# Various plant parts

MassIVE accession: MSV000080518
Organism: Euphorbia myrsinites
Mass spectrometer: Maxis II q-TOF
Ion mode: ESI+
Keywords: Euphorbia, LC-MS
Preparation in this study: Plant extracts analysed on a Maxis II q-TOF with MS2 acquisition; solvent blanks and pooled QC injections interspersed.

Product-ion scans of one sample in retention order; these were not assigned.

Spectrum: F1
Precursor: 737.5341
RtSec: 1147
mz: [151.1093,207.1183,211.1092,225.1273,237.1252,239.1452,249.1692,251.1438,253.1243,267.1716,277.1528,285.1818,295.1671,296.1706,313.1773,314.1828,425.3767,737.5274]
height: [8,3,5,5,6,3,3,7,8,10,9,4,52,5,100,12,6,12]

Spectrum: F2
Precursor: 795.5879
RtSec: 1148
mz: [91.0517,97.1015,100.1098,109.1003,117.0901,120.0100,147.1150,151.1171,171.1581,173.1168,177.1761,185.1585,187.1472,195.1396,203.1766,225.1449,233.1702,241.1725,277.2193,279.2354,286.2144,303.2306,325.2924,423.3575,423.3916,440.4074,444.3879,795.5896]
height: [26,25,15,13,38,21,26,24,12,17,14,21,20,13,15,21,22,13,21,13,13,15,20,29,31,13,15,100]

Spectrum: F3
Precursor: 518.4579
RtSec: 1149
mz: [105.0334,123.0446,239.2360,379.3940,380.3965,501.4319,502.4330]
height: [34,3,3,38,8,100,16]

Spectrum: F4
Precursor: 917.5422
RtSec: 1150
mz: [147.0449,477.2920,478.2868,529.2243,561.2488,562.2557,589.2422,590.2480,606.2902,675.2805,917.5480]
height: [7,3,4,3,12,7,100,18,4,5,72]

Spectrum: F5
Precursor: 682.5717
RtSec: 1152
mz: [81.0698,95.0868,109.1010,133.1004,137.1318,141.0919,175.1483,177.1632,191.1788,193.1577,195.1767,205.1929,217.1942,221.1525,223.1674,224.1710,239.1642,240.1677,241.1771,241.2071,242.1833,257.1731,409.3835,410.3875,423.3621,424.3617,425.3754]
height: [3,3,4,3,9,5,6,4,4,27,4,5,4,29,19,3,100,7,17,3,4,13,31,5,4,3,3]

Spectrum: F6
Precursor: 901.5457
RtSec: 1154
mz: [529.2241,589.2409,590.2482,883.5334,901.5491]
height: [5,100,26,5,11]

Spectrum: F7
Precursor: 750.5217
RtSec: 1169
mz: [88.0754,551.3157,607.3914,663.4475,664.4568,750.5173]
height: [100,4,9,50,10,46]

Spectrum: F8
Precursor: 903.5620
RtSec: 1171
mz: [115.0698,117.0986,145.0253,177.0550,193.1174,205.1674,207.1440,229.1436,267.1996,409.3809,479.2616,494.3091,515.2358,516.2530,549.2760,575.2671,575.3514,576.2702,589.2463,590.2622,591.2506,660.2994,661.2959,662.2870,869.5543,885.5405,886.5607,903.5606]
height: [1,1,2,10,1,1,1,2,1,2,1,1,1,1,1,18,1,5,1,2,3,2,22,2,1,3,2,100]

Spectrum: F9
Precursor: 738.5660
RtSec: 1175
mz: [151.1103,197.0950,209.1331,223.1115,237.1259,251.1762,269.1890,279.1733,280.1777,297.1847,298.1840,721.5340]
height: [5,9,4,3,19,7,10,100,12,30,4,3]

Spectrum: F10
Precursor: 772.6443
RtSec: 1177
mz: [109.1004,121.1019,135.1151,189.1585,191.1769,201.1618,203.1816,205.1926,229.1931,325.2878,326.2965,365.3200,383.3344,397.3783,407.3667,411.3563,423.3585,441.3723,442.3756]
height: [5,3,4,3,8,4,8,4,3,13,4,4,3,3,16,3,4,100,20]

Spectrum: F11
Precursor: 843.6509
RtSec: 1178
mz: [147.0437,148.0470,419.2787,420.2824,425.3786]
height: [100,5,26,4,10]

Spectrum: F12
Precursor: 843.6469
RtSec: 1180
mz: [147.0437,148.0469,419.2788,420.2837,425.3770]
height: [100,6,33,5,12]
